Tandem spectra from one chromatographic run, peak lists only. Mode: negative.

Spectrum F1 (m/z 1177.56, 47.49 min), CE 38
peak_list = [(1159.64, 1000), (1015.48, 820), (1001.47, 706), (1160.72, 665), (1016.60, 243), (1002.55, 207), (1057.51, 182), (1158.85, 138), (767.36, 128), (1116.71, 96), (821.57, 85), (1115.61, 82), (1141.60, 79), (839.54, 71), (1071.37, 69), (997.75, 59), (1059.33, 59), (1145.66, 56)]

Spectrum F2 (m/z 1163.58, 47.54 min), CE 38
peak_list = [(983.50, 1000), (1001.52, 627), (821.45, 244), (839.49, 173), (984.55, 152), (1002.55, 102), (803.44, 49), (822.52, 35)]

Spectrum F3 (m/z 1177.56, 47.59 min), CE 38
peak_list = [(1159.63, 1000), (1015.56, 979), (1001.49, 903), (1160.52, 578), (1002.59, 285), (1158.98, 254), (1016.58, 239), (767.25, 133), (997.52, 133), (821.44, 111), (839.60, 106), (1115.41, 101), (1057.44, 89), (1071.53, 85), (1141.61, 83), (1117.54, 80), (1150.25, 78), (985.64, 71)]

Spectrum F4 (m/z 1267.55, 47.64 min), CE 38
peak_list = [(1053.49, 1000), (1254.83, 995), (1223.42, 706), (1246.22, 666), (1198.66, 639), (1249.54, 562), (1086.70, 560), (1244.77, 468), (1216.23, 400), (1231.23, 395), (1207.41, 392), (913.07, 357), (1248.60, 349), (1016.72, 334), (1199.69, 334), (1176.17, 330), (1237.01, 273), (1134.53, 261)]

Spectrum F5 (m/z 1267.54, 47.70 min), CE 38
peak_list = [(1053.55, 1000), (1223.08, 913), (1165.78, 785), (1205.29, 699), (1230.88, 557), (1249.83, 514), (1247.22, 463), (1249.07, 401), (1244.50, 363), (1223.80, 360), (585.45, 336), (1013.41, 327), (1233.14, 313), (1175.63, 313), (1220.98, 297), (1222.25, 280), (932.76, 279), (1236.62, 276)]

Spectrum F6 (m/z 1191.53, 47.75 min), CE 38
peak_list = [(1015.52, 1000), (1173.58, 488), (1016.61, 333), (1174.50, 226), (1163.42, 96), (1147.60, 94), (997.53, 71), (1180.09, 59), (1129.38, 55), (1172.45, 49), (1130.50, 42), (1177.79, 32)]

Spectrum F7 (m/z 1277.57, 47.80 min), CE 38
peak_list = [(1261.72, 1000), (1240.02, 856), (1263.53, 728), (1238.33, 636), (1260.39, 634), (934.67, 575), (1254.33, 549), (1239.24, 539), (1257.26, 535), (1268.57, 520), (1247.19, 500), (1233.54, 480), (1248.05, 446), (1262.54, 443), (1096.65, 416), (761.73, 390), (1256.49, 383), (1165.21, 313)]

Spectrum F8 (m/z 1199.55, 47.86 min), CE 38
peak_list = [(1163.54, 1000)]

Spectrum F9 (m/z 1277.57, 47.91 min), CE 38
peak_list = [(1258.23, 1000), (1254.79, 927), (1250.18, 746), (1259.48, 634), (1242.76, 608), (1261.16, 601), (1265.67, 563), (1224.87, 494), (1262.10, 468), (1169.65, 451), (1262.75, 382), (1164.40, 375), (1231.79, 294), (1035.88, 284), (1247.27, 230), (1246.56, 221), (1217.56, 215), (1255.71, 201)]

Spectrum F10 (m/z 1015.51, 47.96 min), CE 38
peak_list = [(997.49, 1000), (1003.44, 710), (999.88, 710), (998.58, 549), (996.36, 532), (853.56, 483), (1002.61, 362), (895.57, 267), (993.28, 235), (839.28, 224), (994.75, 203), (991.04, 190), (854.58, 187), (985.64, 155), (987.41, 122), (970.41, 119), (1005.30, 91), (931.45, 86)]

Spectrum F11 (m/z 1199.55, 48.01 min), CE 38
peak_list = [(1163.54, 1000)]

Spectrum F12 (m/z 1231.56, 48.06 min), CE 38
peak_list = [(1185.50, 1000), (1163.56, 659)]

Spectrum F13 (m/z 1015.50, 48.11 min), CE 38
peak_list = [(1003.18, 1000), (1000.04, 910), (997.64, 767), (853.56, 722), (998.57, 507), (839.40, 462), (991.71, 397), (994.06, 367), (990.83, 330), (840.59, 319), (996.89, 279), (987.68, 256), (985.51, 253), (971.40, 240), (895.81, 227), (995.80, 223), (835.16, 221), (1005.53, 203)]

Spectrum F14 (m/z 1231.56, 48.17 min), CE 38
peak_list = [(1185.51, 1000), (1163.54, 605)]

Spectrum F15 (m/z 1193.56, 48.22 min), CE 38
peak_list = [(1016.61, 1000), (1174.58, 893), (1175.48, 827), (1180.40, 448), (1017.56, 374), (1001.49, 325), (1015.70, 308), (1181.09, 308), (1043.48, 193), (1148.65, 119), (1130.63, 115), (854.34, 84), (1018.80, 78), (1030.48, 77), (1031.49, 74), (1164.34, 73), (1176.40, 72), (1163.25, 70)]

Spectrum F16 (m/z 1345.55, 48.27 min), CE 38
peak_list = [(1323.25, 1000), (1311.83, 642), (1318.61, 589), (1276.93, 448), (1200.01, 423), (1321.74, 414), (1246.75, 375), (1284.75, 359), (1328.00, 351), (1331.24, 348), (1315.38, 304), (1308.54, 302), (1253.82, 292)]

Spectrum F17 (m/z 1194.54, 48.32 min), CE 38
peak_list = [(1175.55, 1000), (1017.61, 641), (1001.51, 616), (1043.54, 532), (1181.56, 414), (1002.63, 331), (1044.61, 295), (1176.54, 293), (1016.74, 217), (1015.45, 203), (1173.24, 168), (1018.67, 151), (1057.52, 145), (1150.64, 139), (1059.34, 117), (1131.70, 111), (1153.93, 107), (1162.80, 104)]

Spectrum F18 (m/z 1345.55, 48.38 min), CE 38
peak_list = [(1321.08, 1000), (1327.01, 819), (1330.19, 668), (1260.20, 599), (1068.32, 428), (488.41, 407), (1312.22, 383), (1333.55, 383), (1324.21, 342), (1073.70, 340), (1264.06, 294), (1223.62, 290), (677.24, 249)]

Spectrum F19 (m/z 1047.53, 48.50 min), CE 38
peak_list = [(1001.46, 1000), (854.51, 551), (986.51, 311), (1024.40, 255), (1003.58, 252), (855.64, 232), (1002.67, 228), (1030.08, 197), (1026.57, 185), (1035.16, 184), (896.74, 183), (1036.43, 183), (909.60, 170), (1028.67, 164), (910.50, 153), (1032.22, 109), (998.06, 109), (876.54, 106)]

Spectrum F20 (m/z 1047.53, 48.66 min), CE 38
peak_list = [(1001.39, 1000), (854.53, 533), (1002.54, 312), (855.58, 234), (986.44, 223), (896.68, 218), (1024.94, 188), (1034.56, 153), (1036.71, 148), (987.43, 143), (1029.49, 142), (1017.36, 141), (1032.75, 120), (1003.63, 119), (1012.49, 106), (978.50, 98), (1016.29, 88), (999.95, 86)]

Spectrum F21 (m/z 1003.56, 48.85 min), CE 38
peak_list = [(823.55, 1000), (841.62, 654), (824.58, 345), (840.98, 317), (661.40, 254), (822.91, 212), (842.57, 186), (679.52, 177), (643.45, 146), (958.25, 100), (944.85, 84), (955.05, 80), (984.62, 80), (967.08, 79), (990.49, 75), (960.45, 75), (982.72, 67), (993.24, 67)]

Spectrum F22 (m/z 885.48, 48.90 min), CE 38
peak_list = [(839.60, 1000), (875.50, 453), (862.88, 312), (866.49, 250), (838.98, 225), (870.24, 175), (816.68, 169), (873.88, 155), (876.29, 140), (692.49, 119), (853.61, 117), (867.51, 111), (748.48, 103), (841.03, 102), (868.61, 93), (854.80, 85), (735.45, 72), (857.44, 59)]

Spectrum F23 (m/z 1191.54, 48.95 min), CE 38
peak_list = [(1015.53, 1000), (1173.54, 683), (1016.64, 336), (1174.55, 278), (1147.56, 186), (1180.16, 128), (1129.73, 117), (1163.55, 116), (1030.24, 71), (997.57, 66), (1029.45, 57), (853.43, 55), (1148.70, 50), (1011.61, 48), (998.62, 47), (1018.72, 37), (1071.65, 35), (1146.57, 33)]

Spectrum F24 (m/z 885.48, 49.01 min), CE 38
peak_list = [(839.51, 1000), (816.71, 221), (875.63, 209), (866.44, 186), (853.97, 141), (867.60, 127), (832.41, 111), (852.77, 102), (876.33, 99), (784.99, 98), (874.52, 89), (769.74, 70), (735.48, 69), (855.57, 67), (870.82, 66), (748.69, 65), (841.48, 65), (740.58, 63)]

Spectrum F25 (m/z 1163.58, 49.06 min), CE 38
peak_list = [(983.49, 1000), (1001.50, 604), (821.44, 240), (839.47, 167), (984.56, 139), (1002.56, 96), (803.44, 46), (822.61, 38)]

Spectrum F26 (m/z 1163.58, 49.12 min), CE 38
peak_list = [(983.50, 1000), (1001.50, 644), (821.45, 251), (839.47, 172), (984.56, 162), (1002.51, 110), (803.46, 48), (822.51, 40)]

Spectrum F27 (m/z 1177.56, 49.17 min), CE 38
peak_list = [(1159.47, 1000), (1001.57, 576), (1015.67, 557), (1160.52, 446), (1002.63, 332), (767.21, 150), (1016.68, 132), (1146.93, 130), (1133.11, 100), (997.61, 98), (1057.54, 95), (1135.71, 80), (1141.47, 69), (1115.57, 63), (839.40, 62), (1117.65, 57), (1147.85, 51), (1142.67, 49)]

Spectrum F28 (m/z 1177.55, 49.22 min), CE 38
peak_list = [(1159.45, 1000), (1001.56, 660), (1160.53, 403), (1015.57, 392), (1002.60, 168), (1016.55, 158), (997.56, 139), (1057.73, 126), (767.48, 87), (1117.12, 61), (1141.29, 60), (840.65, 58), (1133.36, 56), (998.40, 52), (984.78, 51), (1157.11, 48), (1142.44, 45), (853.61, 45)]

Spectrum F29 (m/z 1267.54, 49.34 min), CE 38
peak_list = [(1249.75, 1000), (1223.38, 555), (1256.43, 549), (1197.10, 521), (1246.74, 490), (1248.80, 467), (1251.66, 388), (1236.71, 323), (1172.92, 295), (1241.23, 276), (1224.51, 272), (1221.43, 247), (410.66, 244), (932.45, 204), (1252.38, 200), (1199.55, 196), (1035.49, 171)]

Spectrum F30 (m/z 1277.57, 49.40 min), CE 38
peak_list = [(1262.45, 1000), (1259.40, 925), (1246.23, 838), (1256.52, 496), (1096.73, 443), (1163.75, 345), (1250.89, 335), (1067.20, 293), (1255.28, 257), (1250.11, 238), (1169.96, 210), (1082.78, 203), (1064.21, 194), (1185.55, 194), (1241.74, 187), (1257.91, 182)]

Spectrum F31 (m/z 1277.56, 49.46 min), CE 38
peak_list = [(1257.35, 1000), (1241.21, 381), (1096.76, 312), (1236.61, 297), (1249.67, 267), (1259.03, 194), (1264.42, 178), (1234.18, 173), (1165.72, 144), (1097.54, 132), (1031.31, 116), (1178.69, 111), (1163.77, 110), (1211.78, 106)]

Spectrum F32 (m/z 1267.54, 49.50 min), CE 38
peak_list = [(1249.34, 1000), (1199.46, 721), (1202.95, 248), (1248.16, 246), (1106.00, 245), (1159.60, 208), (1255.16, 200), (1214.18, 187), (1030.62, 172), (826.19, 169)]

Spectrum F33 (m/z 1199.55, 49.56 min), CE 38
peak_list = [(1163.55, 1000)]

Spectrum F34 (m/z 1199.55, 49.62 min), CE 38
peak_list = [(1163.52, 1000)]

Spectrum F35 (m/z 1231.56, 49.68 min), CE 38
peak_list = [(1185.51, 1000), (1163.64, 627)]

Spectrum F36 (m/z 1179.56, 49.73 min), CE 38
peak_list = [(1160.50, 1000), (1002.56, 601), (1161.65, 518), (999.49, 481), (1016.52, 339), (1017.56, 306), (1003.42, 265), (768.39, 221), (1000.51, 211), (1116.62, 164), (837.34, 158), (855.33, 149), (767.31, 126), (1162.46, 126), (998.36, 115), (1001.70, 114), (1149.05, 99), (1018.43, 93)]

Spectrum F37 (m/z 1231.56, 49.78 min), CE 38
peak_list = [(1185.48, 1000), (1163.56, 701)]

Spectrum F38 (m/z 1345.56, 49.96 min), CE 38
peak_list = [(1325.71, 1000), (1327.87, 498), (1216.45, 448), (1330.30, 383), (1326.63, 327), (1050.83, 286), (755.39, 275), (1323.24, 265), (1005.38, 245), (1276.30, 232), (1314.55, 219), (1315.18, 189)]

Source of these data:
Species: Homo sapiens
MS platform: Thermo LTQ XL
Preparation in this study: Purified complex in detergent, buffer-exchanged into ammonium acetate; lipids extracted and reconstituted in acetonitrile/water and isopropanol with ammonium formate; reversed-phase C18 LC-MS/MS on a Thermo LTQ XL.
This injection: treatment: untreated; material: LAT1-4F2hc complex purified from HEK cells; method: reversed phase C18, LC-MS/MS, Thermo LTQ XL; genotype: wild type; chromatography: Reversed phase; Thermo Acclaim PepMap 100 C18 (150 x 0.007 mm, 3um, 100A)
Data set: LAT1-4F2hc Lipidomics
